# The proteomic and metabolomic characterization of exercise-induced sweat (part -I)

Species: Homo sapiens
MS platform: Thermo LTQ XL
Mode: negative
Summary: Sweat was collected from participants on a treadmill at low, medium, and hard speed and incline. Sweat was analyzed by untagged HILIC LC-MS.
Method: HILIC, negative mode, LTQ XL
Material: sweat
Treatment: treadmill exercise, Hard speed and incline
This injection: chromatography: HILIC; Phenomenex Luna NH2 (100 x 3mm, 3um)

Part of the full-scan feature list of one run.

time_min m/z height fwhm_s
0.79 218.960 6.6e4 2
0.80 270.947 1.1e5 6
0.80 272.944 8.9e4 6
0.81 186.811 2.9e4 2
0.81 103.041 2.9e4 1
0.81 186.798 2.6e4 3
0.83 257.071 3.8e4 1
0.84 236.941 4.1e4 3
0.84 238.939 3.3e4 3
0.84 186.803 3.0e4 2
0.85 100.961 6.5e4 10
0.85 137.025 5.2e5 2
0.85 124.925 4.7e5 2
0.85 126.923 4.3e5 2
0.85 103.004 9.4e4 4
0.86 186.808 3.0e4 1
0.86 113.025 1.2e6 3
0.86 112.017 5.7e4 3
0.87 157.015 1.7e6 3
0.87 131.036 4.0e5 2
0.87 226.997 4.5e4 5
0.88 117.056 5.0e5 3
0.89 129.056 3.9e5 4
0.89 173.010 3.7e4 2
0.90 247.041 5.2e4 4
0.90 165.056 4.1e4 3
0.90 130.060 3.1e4 3
0.90 193.054 4.8e4 5
0.91 115.041 5.7e5 3
0.91 106.042 3.4e5 5
0.91 257.070 1.2e5 4
0.91 135.031 6.2e4 5
0.91 163.062 3.4e4 3
0.92 128.960 4.0e4 6
0.92 209.067 6.7e4 3
0.92 171.067 5.0e4 2
0.92 199.039 4.8e4 5
0.93 117.020 4.3e6 2
0.99 186.793 3.7e4 1
0.99 145.052 2.2e4 3
1.00 103.041 1.1e5 4
1.00 209.067 5.4e4 3
1.01 137.009 2.6e4 1
1.01 135.031 3.2e4 2
1.04 128.960 3.3e4 8
1.05 202.109 6.7e4 4
1.07 137.025 2.8e4 3
1.10 205.024 3.7e4 2
1.10 100.961 3.2e4 4
1.13 137.036 5.3e6 3
1.13 183.042 5.4e5 3
1.15 175.010 1.1e5 3
1.15 103.041 3.1e4 2
1.15 187.042 1.7e6 3
1.15 186.046 4.4e5 3
1.15 173.013 3.8e5 2
1.15 188.094 1.6e5 1
1.15 221.013 1.1e5 2
1.15 247.041 7.2e4 3
1.16 186.822 4.3e4 1
1.17 227.068 2.8e5 1
1.17 133.015 6.8e4 3
1.19 117.020 7.7e4 2
1.20 199.805 1.2e5 2
1.20 195.812 2.5e5 2
1.21 197.808 2.3e5 3
1.21 179.057 5.7e6 3
1.21 135.031 1.2e7 5
1.21 186.806 1.3e5 3
1.23 125.002 3.3e6 7
1.23 187.043 1.5e6 3
1.23 186.046 3.3e5 2
1.23 117.020 1.1e5 2
1.28 133.015 1.1e5 7
1.29 173.013 9.2e4 3
1.37 303.979 4.7e4 2
1.37 106.923 3.9e4 2
1.39 215.033 3.0e5 3
1.39 217.030 7.2e4 3
1.43 197.974 4.8e4 9
1.45 193.979 7.8e4 5
1.45 127.944 4.4e4 2
1.45 140.976 4.7e5 10
1.45 142.973 4.4e5 10
1.45 125.947 1.5e5 4
1.45 123.950 1.3e5 8
1.45 195.977 1.0e5 8
1.45 301.983 6.3e4 7
1.45 186.795 3.7e4 2
1.46 462.992 4.7e4 6
1.47 117.020 1.0e5 8
1.47 107.994 5.9e4 7
1.48 144.971 1.4e5 8
1.48 354.986 6.6e4 9
1.48 108.920 4.9e4 9
1.48 303.979 4.6e4 6
1.48 460.994 3.6e4 2
1.49 127.944 4.9e4 2
1.53 164.013 1.5e5 7
1.53 126.981 9.2e4 10
